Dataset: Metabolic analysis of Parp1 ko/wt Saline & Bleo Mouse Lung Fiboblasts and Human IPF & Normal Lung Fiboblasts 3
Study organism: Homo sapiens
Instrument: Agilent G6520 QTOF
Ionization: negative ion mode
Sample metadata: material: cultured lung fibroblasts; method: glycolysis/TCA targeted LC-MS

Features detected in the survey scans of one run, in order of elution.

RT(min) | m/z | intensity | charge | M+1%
6.05 | 312.907 | 6.5e2 | - | -
6.05 | 388.129 | 6.2e2 | - | -
6.05 | 469.949 | 5.0e2 | - | -
6.07 | 210.931 | 7.2e2 | - | -
6.08 | 935.964 | 9.3e2 | - | -
6.08 | 211.067 | 7.7e2 | - | -
6.08 | 481.963 | 7.3e2 | - | -
6.08 | 962.994 | 6.8e2 | - | -
6.08 | 840.007 | 6.5e2 | - | -
6.08 | 330.915 | 6.4e2 | - | -
6.08 | 225.081 | 6.3e2 | - | -
6.10 | 177.041 | 8.5e2 | - | -
6.10 | 317.091 | 7.1e2 | - | -
6.10 | 195.035 | 6.3e2 | - | -
6.10 | 449.097 | 6.3e2 | - | -
6.10 | 249.973 | 5.4e2 | - | -
6.10 | 388.820 | 4.9e2 | - | -
6.12 | 417.073 | 8.1e2 | - | -
6.12 | 450.105 | 5.5e2 | - | -
6.12 | 724.497 | 5.1e2 | - | -
6.13 | 299.001 | 8.8e2 | - | -
6.13 | 345.014 | 5.5e2 | - | -
6.13 | 1080.013 | 5.1e2 | - | -
6.15 | 132.898 | 8.5e2 | - | -
6.16 | 181.007 | 4.8e2 | - | -
6.18 | 329.096 | 5.4e2 | - | -
6.18 | 1010.015 | 4.9e2 | - | -
6.20 | 137.890 | 7.5e2 | - | -
6.20 | 265.146 | 7.1e2 | - | -
6.21 | 177.038 | 8.0e2 | - | -
6.21 | 187.095 | 6.6e2 | - | -
6.21 | 347.090 | 5.9e2 | - | -
6.23 | 138.019 | 8.0e2 | - | -
6.26 | 258.921 | 9.1e2 | - | -
6.26 | 195.032 | 5.1e2 | - | -
6.28 | 469.943 | 6.0e2 | - | -
6.30 | 262.060 | 7.4e2 | - | -
6.30 | 225.081 | 5.6e2 | - | -
6.35 | 329.090 | 7.1e2 | - | -
6.35 | 325.016 | 6.0e2 | - | -
6.36 | 250.041 | 9.5e2 | - | -
6.36 | 249.976 | 5.6e2 | - | -
6.36 | 279.232 | 5.1e2 | - | -
6.38 | 116.073 | 4.9e2 | - | -
6.40 | 271.088 | 6.3e2 | - | -
6.41 | 1034.989 | 1.0e3 | - | -
6.43 | 347.088 | 7.6e2 | - | -
6.45 | 199.170 | 8.9e2 | - | -
6.45 | 151.051 | 8.4e2 | - | -
6.46 | 271.084 | 1.0e3 | - | -
6.46 | 417.072 | 7.2e2 | - | -
6.46 | 181.007 | 5.3e2 | - | -
6.46 | 959.239 | 4.9e2 | - | -
6.48 | 250.039 | 8.5e2 | - | -
6.50 | 199.169 | 6.7e2 | - | -
6.50 | 437.103 | 5.8e2 | - | -
6.50 | 271.153 | 5.2e2 | - | -
6.51 | 253.218 | 1.1e3 | - | -
6.51 | 293.176 | 7.4e2 | - | -
6.55 | 258.919 | 8.6e2 | - | -
6.55 | 225.075 | 6.8e2 | - | -
6.56 | 174.991 | 7.9e2 | - | -
6.58 | 197.806 | 6.2e2 | - | -
6.60 | 299.005 | 7.3e2 | - | -
6.60 | 303.230 | 6.8e2 | - | -
6.61 | 305.015 | 1.1e3 | - | -
6.61 | 347.005 | 8.5e2 | - | -
6.61 | 152.933 | 6.3e2 | - | -
6.61 | 197.061 | 5.9e2 | - | -
6.61 | 330.921 | 5.0e2 | - | -
6.63 | 92.927 | 6.3e2 | - | -
6.63 | 262.055 | 6.3e2 | - | -
6.63 | 276.051 | 5.6e2 | - | -
6.65 | 195.032 | 7.1e2 | - | -
6.65 | 158.082 | 6.3e2 | - | -
6.66 | 177.039 | 8.2e2 | - | -
6.70 | 210.932 | 8.4e2 | - | -
6.70 | 999.018 | 8.1e2 | - | -
6.70 | 347.089 | 6.8e2 | - | -
6.70 | 989.015 | 5.1e2 | - | -
6.71 | 469.942 | 6.5e2 | - | -
6.71 | 437.105 | 5.3e2 | - | -
6.73 | 1034.981 | 6.8e2 | - | -
6.73 | 152.932 | 5.5e2 | - | -
6.74 | 330.917 | 6.5e2 | - | -
6.74 | 195.810 | 5.6e2 | - | -
6.74 | 386.818 | 5.5e2 | - | -
6.76 | 316.062 | 8.9e2 | - | -
6.76 | 725.511 | 6.0e2 | - | -
6.76 | 242.216 | 5.3e2 | - | -
6.78 | 171.101 | 9.8e2 | - | -
6.78 | 177.042 | 8.8e2 | - | -
6.78 | 305.246 | 7.6e2 | - | -
6.81 | 262.063 | 6.5e2 | - | -
6.83 | 305.019 | 1.0e3 | - | -
6.83 | 345.090 | 9.5e2 | - | -
6.83 | 303.233 | 5.7e2 | - | -
6.83 | 1006.980 | 5.7e2 | - | -
6.83 | 960.976 | 4.9e2 | - | -
6.83 | 265.010 | 4.8e2 | - | -
6.84 | 1007.992 | 9.0e2 | - | -
6.84 | 347.011 | 8.8e2 | - | -
6.84 | 994.026 | 8.1e2 | - | -
6.84 | 235.180 | 6.9e2 | - | -
6.84 | 345.009 | 6.7e2 | - | -
6.84 | 840.006 | 5.8e2 | - | -
6.84 | 984.990 | 5.6e2 | - | -
6.84 | 195.026 | 5.0e2 | - | -
6.88 | 380.991 | 4.9e2 | - | -
6.89 | 357.927 | 7.2e2 | - | -
6.89 | 969.001 | 6.8e2 | - | -
6.89 | 158.125 | 6.2e2 | - | -
6.91 | 177.038 | 8.5e2 | - | -
6.91 | 271.084 | 8.5e2 | - | -
6.93 | 388.130 | 5.9e2 | - | -
6.94 | 305.017 | 1.1e3 | - | -
6.94 | 242.176 | 7.8e2 | - | -
6.94 | 280.970 | 4.8e2 | - | -
6.96 | 757.978 | 8.3e2 | - | -
6.96 | 211.066 | 7.9e2 | - | -
6.96 | 305.249 | 5.9e2 | - | -
6.98 | 1036.064 | 6.1e2 | - | -
6.99 | 423.090 | 6.8e2 | - | -
7.01 | 258.916 | 7.4e2 | - | -
7.03 | 258.920 | 1.0e3 | - | -
7.03 | 305.243 | 4.8e2 | - | -
7.04 | 250.038 | 7.5e2 | - | -
7.04 | 329.090 | 6.0e2 | - | -
7.04 | 347.006 | 5.4e2 | - | -
7.06 | 298.998 | 7.2e2 | - | -
7.06 | 276.047 | 7.0e2 | - | -
7.06 | 347.086 | 6.5e2 | - | -
7.06 | 118.968 | 6.4e2 | - | -
7.06 | 968.992 | 5.3e2 | - | -
7.06 | 388.825 | 5.1e2 | - | -
7.08 | 286.103 | 6.8e2 | - | -
7.08 | 187.100 | 5.7e2 | - | -
7.08 | 152.932 | 5.3e2 | - | -
7.09 | 357.931 | 9.8e2 | - | -
7.09 | 209.066 | 8.4e2 | - | -
7.09 | 303.230 | 6.1e2 | - | -
7.11 | 279.232 | 5.1e2 | - | -
7.14 | 435.084 | 9.0e2 | - | -
7.14 | 339.029 | 7.8e2 | - | -
7.14 | 112.986 | 5.1e2 | - | -
7.14 | 725.521 | 5.0e2 | - | -
7.16 | 299.002 | 8.6e2 | - | -
7.16 | 345.014 | 5.7e2 | - | -
7.18 | 305.245 | 7.7e2 | - | -
7.18 | 130.088 | 7.3e2 | - | -
7.18 | 322.963 | 6.2e2 | - | -
7.19 | 422.104 | 4.9e2 | - | -
7.21 | 250.042 | 8.2e2 | - | -
7.23 | 132.899 | 9.6e2 | - | -
7.23 | 183.007 | 6.6e2 | - | -
7.24 | 347.092 | 5.8e2 | - | -
7.26 | 279.229 | 5.5e2 | - | -
7.28 | 311.166 | 8.0e2 | - | -
7.28 | 725.508 | 5.6e2 | - | -
7.29 | 177.039 | 8.4e2 | - | -
7.29 | 242.218 | 5.7e2 | - | -
7.29 | 305.251 | 5.2e2 | - | -
7.31 | 277.044 | 6.6e2 | - | -
7.31 | 242.213 | 4.9e2 | - | -
7.33 | 281.250 | 1.1e3 | - | -
7.33 | 223.021 | 8.2e2 | - | -
7.34 | 181.004 | 6.5e2 | - | -
7.34 | 325.016 | 5.9e2 | - | -
7.36 | 211.067 | 8.0e2 | - | -
7.36 | 113.018 | 5.5e2 | - | -
7.36 | 232.925 | 5.3e2 | - | -
7.37 | 197.809 | 5.1e2 | - | -
7.39 | 305.247 | 6.5e2 | - | -
7.41 | 269.242 | 6.9e2 | - | -
7.42 | 470.369 | 8.2e2 | - | -
7.42 | 235.178 | 7.7e2 | - | -
7.42 | 265.146 | 7.6e2 | - | -
7.42 | 329.093 | 5.8e2 | - | -
7.44 | 999.015 | 8.3e2 | - | -
7.44 | 347.083 | 6.9e2 | - | -
7.44 | 113.022 | 6.1e2 | - | -
7.44 | 387.012 | 6.0e2 | - | -
7.46 | 303.233 | 5.6e2 | - | -
7.46 | 138.021 | 5.1e2 | - | -
7.49 | 271.085 | 8.4e2 | - | -
7.49 | 158.083 | 5.9e2 | - | -
7.49 | 1062.012 | 5.8e2 | - | -
7.52 | 177.038 | 7.7e2 | - | -
7.52 | 1006.978 | 5.7e2 | - | -
7.54 | 201.039 | 5.2e2 | - | -
7.56 | 250.040 | 1.0e3 | - | -
7.56 | 269.247 | 9.0e2 | - | -
7.56 | 258.918 | 9.0e2 | - | -
7.56 | 158.126 | 5.3e2 | - | -
7.56 | 189.008 | 5.0e2 | - | -
7.57 | 176.989 | 1.0e3 | - | -
7.57 | 223.020 | 6.9e2 | - | -
7.57 | 423.096 | 6.0e2 | - | -
7.59 | 347.089 | 8.9e2 | - | -
7.59 | 423.089 | 7.6e2 | - | -
